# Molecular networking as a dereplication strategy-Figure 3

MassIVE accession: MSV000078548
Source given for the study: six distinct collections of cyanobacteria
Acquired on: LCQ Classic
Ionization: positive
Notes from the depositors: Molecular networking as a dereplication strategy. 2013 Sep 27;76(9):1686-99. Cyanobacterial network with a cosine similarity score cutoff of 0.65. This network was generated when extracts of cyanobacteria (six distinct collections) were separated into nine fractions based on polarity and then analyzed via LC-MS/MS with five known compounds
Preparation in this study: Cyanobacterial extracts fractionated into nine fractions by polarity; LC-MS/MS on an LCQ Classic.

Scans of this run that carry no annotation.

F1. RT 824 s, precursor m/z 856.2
data <- data.frame(mass = c(397.0, 498.0, 569.0, 628.1, 737.3, 808.2, 812.2, 820.2, 826.1, 838.2),
  intensity = c(100, 14, 47, 9, 11, 10, 28, 11, 32, 67))

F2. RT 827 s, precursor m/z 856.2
data <- data.frame(mass = c(397.1, 460.1, 498.1, 556.8, 569.0, 723.1, 812.2, 820.0, 826.1, 838.1),
  intensity = c(100, 14, 25, 11, 47, 8, 29, 17, 50, 86))

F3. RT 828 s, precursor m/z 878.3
data <- data.frame(mass = c(591.0, 609.1, 610.1, 706.3, 724.1, 725.2, 763.1, 860.2, 861.2, 878.2),
  intensity = c(5, 97, 25, 9, 88, 36, 9, 43, 17, 100))

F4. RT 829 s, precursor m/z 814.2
data <- data.frame(mass = c(359.0, 371.1, 443.8, 456.0, 571.0, 602.0, 706.9, 711.3, 725.1, 796.1),
  intensity = c(5, 6, 13, 57, 34, 5, 5, 4, 4, 100))

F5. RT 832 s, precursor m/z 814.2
data <- data.frame(mass = c(331.0, 358.8, 370.9, 443.9, 456.0, 571.0, 584.0, 707.1, 725.2, 796.1),
  intensity = c(3, 3, 3, 13, 52, 32, 3, 8, 4, 100))

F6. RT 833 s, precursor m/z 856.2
data <- data.frame(mass = c(269.7, 397.0, 498.0, 569.0, 610.1, 737.3, 812.3, 820.0, 826.0, 838.2),
  intensity = c(9, 92, 28, 19, 13, 12, 40, 13, 50, 100))

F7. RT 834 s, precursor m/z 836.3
data <- data.frame(mass = c(570.8, 593.1, 594.1, 682.1, 683.1, 729.4, 747.2, 748.3, 818.2, 836.2),
  intensity = c(3, 100, 29, 50, 13, 4, 21, 7, 4, 98))

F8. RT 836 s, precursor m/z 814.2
data <- data.frame(mass = c(358.8, 371.0, 443.9, 456.0, 571.0, 580.0, 598.1, 707.1, 725.2, 796.2),
  intensity = c(6, 4, 10, 48, 35, 4, 3, 6, 8, 100))

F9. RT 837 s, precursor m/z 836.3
data <- data.frame(mass = c(484.0, 537.2, 593.1, 594.1, 682.1, 683.1, 729.2, 747.2, 748.2, 836.2),
  intensity = c(2, 2, 100, 22, 48, 9, 3, 23, 6, 76))

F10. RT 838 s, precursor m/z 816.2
data <- data.frame(mass = c(371.9, 444.1, 445.1, 456.0, 457.0, 571.2, 572.0, 572.9, 797.1, 798.1),
  intensity = c(3, 4, 4, 25, 20, 11, 16, 5, 100, 15))

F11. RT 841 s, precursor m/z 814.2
data <- data.frame(mass = c(358.8, 370.9, 438.1, 443.9, 456.0, 571.0, 584.2, 707.2, 725.2, 796.1),
  intensity = c(3, 5, 3, 18, 58, 25, 2, 5, 11, 100))

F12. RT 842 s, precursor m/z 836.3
data <- data.frame(mass = c(484.1, 571.1, 593.1, 594.1, 682.1, 683.1, 747.3, 748.2, 818.2, 836.2),
  intensity = c(3, 3, 100, 17, 49, 10, 24, 3, 4, 73))

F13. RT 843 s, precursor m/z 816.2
data <- data.frame(mass = c(360.0, 444.0, 444.9, 456.1, 457.1, 571.0, 571.9, 726.1, 797.1, 798.2),
  intensity = c(5, 3, 4, 24, 29, 14, 19, 5, 100, 19))

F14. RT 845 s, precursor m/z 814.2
data <- data.frame(mass = c(358.8, 371.0, 444.0, 456.0, 495.0, 571.0, 584.2, 711.1, 725.1, 796.2),
  intensity = c(3, 3, 13, 53, 3, 30, 4, 3, 15, 100))

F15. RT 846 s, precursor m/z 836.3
data <- data.frame(mass = c(537.0, 571.0, 593.1, 594.1, 682.1, 683.1, 747.2, 748.3, 818.3, 836.2),
  intensity = c(4, 3, 100, 20, 51, 12, 19, 4, 3, 78))

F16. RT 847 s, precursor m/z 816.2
data <- data.frame(mass = c(456.1, 457.1, 458.0, 570.9, 572.1, 573.1, 726.2, 796.2, 797.1, 798.2),
  intensity = c(23, 29, 3, 5, 16, 5, 3, 3, 100, 18))

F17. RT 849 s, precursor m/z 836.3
data <- data.frame(mass = c(537.1, 593.1, 594.1, 682.1, 683.1, 729.1, 747.2, 748.2, 818.2, 836.2),
  intensity = c(4, 100, 18, 58, 10, 4, 19, 4, 5, 66))

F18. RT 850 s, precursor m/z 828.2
data <- data.frame(mass = c(398.0, 450.3, 451.3, 468.0, 469.0, 557.0, 557.9, 712.1, 809.1, 810.1),
  intensity = c(6, 9, 7, 19, 17, 30, 41, 9, 100, 21))

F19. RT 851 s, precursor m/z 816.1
data <- data.frame(mass = c(443.9, 444.9, 445.7, 456.1, 457.1, 571.0, 572.0, 726.2, 797.2, 798.2),
  intensity = c(6, 4, 6, 33, 20, 11, 14, 5, 100, 12))

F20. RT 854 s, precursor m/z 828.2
data <- data.frame(mass = c(431.0, 450.3, 468.0, 469.0, 556.9, 557.9, 694.1, 712.1, 809.1, 810.1),
  intensity = c(10, 11, 16, 19, 26, 49, 9, 11, 100, 23))

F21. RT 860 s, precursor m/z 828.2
data <- data.frame(mass = c(450.1, 451.1, 468.0, 469.0, 557.0, 557.9, 559.0, 712.1, 809.1, 810.2),
  intensity = c(11, 15, 20, 18, 27, 66, 6, 17, 100, 9))

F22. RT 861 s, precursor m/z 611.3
data <- data.frame(mass = c(457.9, 537.2, 538.1, 551.0, 565.2, 566.1, 567.2, 568.2, 579.1, 611.1),
  intensity = c(4, 23, 20, 7, 14, 4, 100, 14, 4, 99))

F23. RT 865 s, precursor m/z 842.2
data <- data.frame(mass = c(269.9, 330.9, 358.9, 383.1, 441.9, 459.9, 483.9, 554.8, 572.9, 824.2),
  intensity = c(9, 12, 63, 16, 27, 26, 25, 100, 17, 34))

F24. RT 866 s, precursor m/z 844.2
data <- data.frame(mass = c(358.9, 359.9, 459.8, 460.9, 484.1, 485.1, 554.8, 555.8, 573.8, 825.2),
  intensity = c(29, 32, 15, 15, 19, 23, 55, 100, 18, 34))

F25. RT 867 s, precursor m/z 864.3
data <- data.frame(mass = c(613.2, 692.2, 710.2, 711.2, 834.2, 846.2, 847.3, 864.2),
  intensity = c(5, 3, 100, 29, 2, 14, 8, 44))

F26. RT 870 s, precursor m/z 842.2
data <- data.frame(mass = c(330.9, 358.9, 383.0, 429.8, 441.9, 459.9, 484.0, 554.8, 572.8, 824.2),
  intensity = c(10, 64, 17, 10, 25, 27, 27, 100, 14, 20))

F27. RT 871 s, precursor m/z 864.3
data <- data.frame(mass = c(595.0, 613.2, 692.3, 710.2, 711.3, 846.3, 847.3, 864.3),
  intensity = c(3, 8, 6, 100, 29, 18, 7, 41))

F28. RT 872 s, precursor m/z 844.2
data <- data.frame(mass = c(358.9, 359.9, 461.0, 484.0, 485.1, 554.9, 555.9, 572.9, 573.9, 825.1),
  intensity = c(33, 32, 13, 22, 31, 73, 100, 14, 18, 57))

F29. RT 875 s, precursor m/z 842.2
data <- data.frame(mass = c(330.9, 358.9, 383.0, 429.9, 441.9, 459.8, 484.1, 554.8, 572.9, 824.1),
  intensity = c(15, 68, 15, 12, 24, 23, 28, 100, 16, 21))

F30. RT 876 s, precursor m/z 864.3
data <- data.frame(mass = c(595.1, 613.1, 614.1, 692.3, 710.2, 711.2, 724.1, 846.2, 847.3, 864.3),
  intensity = c(3, 7, 2, 5, 100, 35, 3, 20, 10, 45))

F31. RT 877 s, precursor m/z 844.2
data <- data.frame(mass = c(358.9, 359.9, 459.8, 460.9, 484.1, 485.0, 554.8, 555.9, 573.9, 825.1),
  intensity = c(34, 18, 13, 20, 14, 22, 47, 100, 19, 25))

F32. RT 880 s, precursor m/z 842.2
data <- data.frame(mass = c(330.8, 358.9, 383.0, 441.9, 459.8, 483.9, 554.1, 554.8, 572.8, 824.1),
  intensity = c(13, 82, 13, 26, 31, 31, 13, 100, 25, 33))

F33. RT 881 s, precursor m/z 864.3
data <- data.frame(mass = c(609.1, 613.1, 692.3, 710.2, 711.2, 724.2, 834.4, 846.3, 847.3, 864.2),
  intensity = c(3, 6, 6, 100, 25, 6, 3, 13, 9, 79))

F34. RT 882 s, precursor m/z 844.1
data <- data.frame(mass = c(358.9, 359.9, 442.0, 485.1, 554.9, 555.8, 556.8, 573.9, 825.1, 826.2),
  intensity = c(28, 29, 16, 17, 79, 100, 16, 33, 34, 25))

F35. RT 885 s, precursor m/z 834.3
data <- data.frame(mass = c(565.0, 565.9, 583.2, 679.5, 680.2, 681.2, 816.3, 834.2),
  intensity = c(12, 3, 4, 3, 100, 29, 3, 59))

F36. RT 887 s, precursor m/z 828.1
data <- data.frame(mass = c(383.0, 384.0, 443.9, 444.9, 467.9, 469.0, 571.0, 572.0, 712.1, 809.2),
  intensity = c(11, 12, 11, 13, 25, 31, 25, 59, 19, 100))

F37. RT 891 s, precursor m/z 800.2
data <- data.frame(mass = c(331.0, 359.0, 442.0, 443.9, 556.2, 556.9, 711.0, 782.1),
  intensity = c(6, 29, 15, 100, 3, 84, 3, 42))

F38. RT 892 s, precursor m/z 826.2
data <- data.frame(mass = c(430.0, 443.8, 468.0, 481.9, 556.9, 570.9, 693.1, 711.0, 782.3, 808.1),
  intensity = c(14, 19, 27, 31, 38, 46, 22, 20, 18, 100))

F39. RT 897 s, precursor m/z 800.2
data <- data.frame(mass = c(330.9, 358.9, 442.0, 443.9, 556.9, 584.0, 598.0, 602.0, 711.1, 782.2),
  intensity = c(4, 22, 18, 100, 94, 2, 3, 2, 2, 38))

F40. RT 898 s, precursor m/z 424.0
data <- data.frame(mass = c(356.2, 370.2, 388.1, 392.0, 406.1),
  intensity = c(17, 3, 58, 100, 50))

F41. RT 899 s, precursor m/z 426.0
data <- data.frame(mass = c(358.2, 388.1, 389.2, 390.1, 393.2, 394.1, 407.5, 408.1),
  intensity = c(3, 12, 2, 14, 5, 100, 6, 47))

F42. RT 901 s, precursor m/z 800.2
data <- data.frame(mass = c(330.9, 358.9, 442.0, 443.9, 556.9, 583.9, 598.1, 693.1, 782.2),
  intensity = c(4, 23, 11, 100, 82, 2, 3, 2, 34))

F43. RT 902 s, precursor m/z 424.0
data <- data.frame(mass = c(356.2, 370.1, 388.1, 392.0, 406.0, 424.0),
  intensity = c(12, 6, 51, 100, 51, 3))

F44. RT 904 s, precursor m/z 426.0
data <- data.frame(mass = c(356.2, 358.2, 388.2, 389.2, 390.1, 393.1, 394.0, 407.1, 408.0),
  intensity = c(3, 2, 14, 4, 14, 7, 100, 5, 56))

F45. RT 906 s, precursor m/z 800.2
data <- data.frame(mass = c(331.0, 358.9, 442.0, 443.3, 443.9, 556.2, 556.9, 782.1),
  intensity = c(5, 25, 12, 4, 100, 5, 82, 39))

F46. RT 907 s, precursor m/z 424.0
data <- data.frame(mass = c(356.2, 388.1, 392.0, 406.1, 424.1),
  intensity = c(7, 46, 100, 55, 2))

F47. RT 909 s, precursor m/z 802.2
data <- data.frame(mass = c(358.9, 442.0, 443.0, 443.9, 444.9, 556.9, 557.9, 558.9, 783.1, 784.2),
  intensity = c(17, 16, 15, 61, 58, 57, 100, 26, 64, 16))

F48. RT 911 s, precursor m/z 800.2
data <- data.frame(mass = c(243.9, 330.9, 358.9, 442.0, 443.9, 556.9, 579.9, 598.1, 711.2, 782.1),
  intensity = c(2, 7, 26, 12, 100, 81, 2, 2, 3, 31))

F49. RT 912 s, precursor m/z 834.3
data <- data.frame(mass = c(583.2, 584.1, 680.2, 681.2, 816.3, 834.2),
  intensity = c(6, 2, 100, 22, 2, 63))

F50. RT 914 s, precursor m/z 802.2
data <- data.frame(mass = c(359.7, 442.0, 442.9, 444.0, 445.0, 445.9, 556.9, 557.9, 558.8, 783.2),
  intensity = c(8, 9, 12, 50, 40, 13, 46, 100, 20, 25))

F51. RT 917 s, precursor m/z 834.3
data <- data.frame(mass = c(565.0, 583.2, 680.2, 681.2, 816.2, 834.2),
  intensity = c(2, 3, 100, 25, 2, 73))

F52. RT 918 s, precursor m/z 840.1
data <- data.frame(mass = c(397.0, 443.8, 458.0, 482.0, 570.9, 707.2, 737.0, 794.0, 820.9, 822.1),
  intensity = c(16, 17, 9, 23, 87, 8, 6, 6, 10, 100))

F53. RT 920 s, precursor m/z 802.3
data <- data.frame(mass = c(359.7, 443.9, 444.9, 445.9, 496.0, 556.8, 558.9, 751.9, 783.3, 784.3),
  intensity = c(38, 62, 47, 53, 44, 97, 100, 32, 38, 66))

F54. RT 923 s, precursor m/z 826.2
data <- data.frame(mass = c(397.0, 429.9, 481.9, 512.0, 556.9, 596.1, 597.1, 627.0, 711.2, 808.1),
  intensity = c(10, 10, 11, 11, 30, 8, 11, 14, 11, 100))

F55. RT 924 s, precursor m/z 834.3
data <- data.frame(mass = c(583.0, 680.2, 681.2, 694.2, 695.2, 816.2, 834.2),
  intensity = c(2, 88, 26, 19, 8, 2, 100))

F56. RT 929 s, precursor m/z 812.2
data <- data.frame(mass = c(330.8, 358.9, 429.9, 443.9, 454.0, 514.9, 542.9, 556.9, 697.1, 794.2),
  intensity = c(4, 30, 28, 86, 12, 15, 43, 100, 5, 18))

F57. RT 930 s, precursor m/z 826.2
data <- data.frame(mass = c(511.1, 512.0, 512.9, 557.0, 597.0, 626.0, 627.0, 628.1, 693.1, 808.1),
  intensity = c(11, 19, 11, 28, 21, 16, 65, 16, 9, 100))

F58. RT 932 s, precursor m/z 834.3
data <- data.frame(mass = c(565.0, 578.8, 583.2, 597.2, 680.2, 681.2, 694.2, 695.2, 737.2, 834.2),
  intensity = c(4, 3, 3, 2, 76, 21, 47, 13, 3, 100))

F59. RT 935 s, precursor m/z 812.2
data <- data.frame(mass = c(331.0, 358.9, 429.9, 443.9, 454.0, 514.9, 542.9, 556.9, 697.0, 794.2),
  intensity = c(7, 25, 17, 79, 9, 7, 28, 100, 6, 16))

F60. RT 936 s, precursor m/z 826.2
data <- data.frame(mass = c(444.0, 468.1, 511.8, 513.2, 556.9, 597.9, 626.0, 627.0, 711.1, 808.1),
  intensity = c(33, 19, 15, 24, 30, 25, 27, 100, 26, 100))
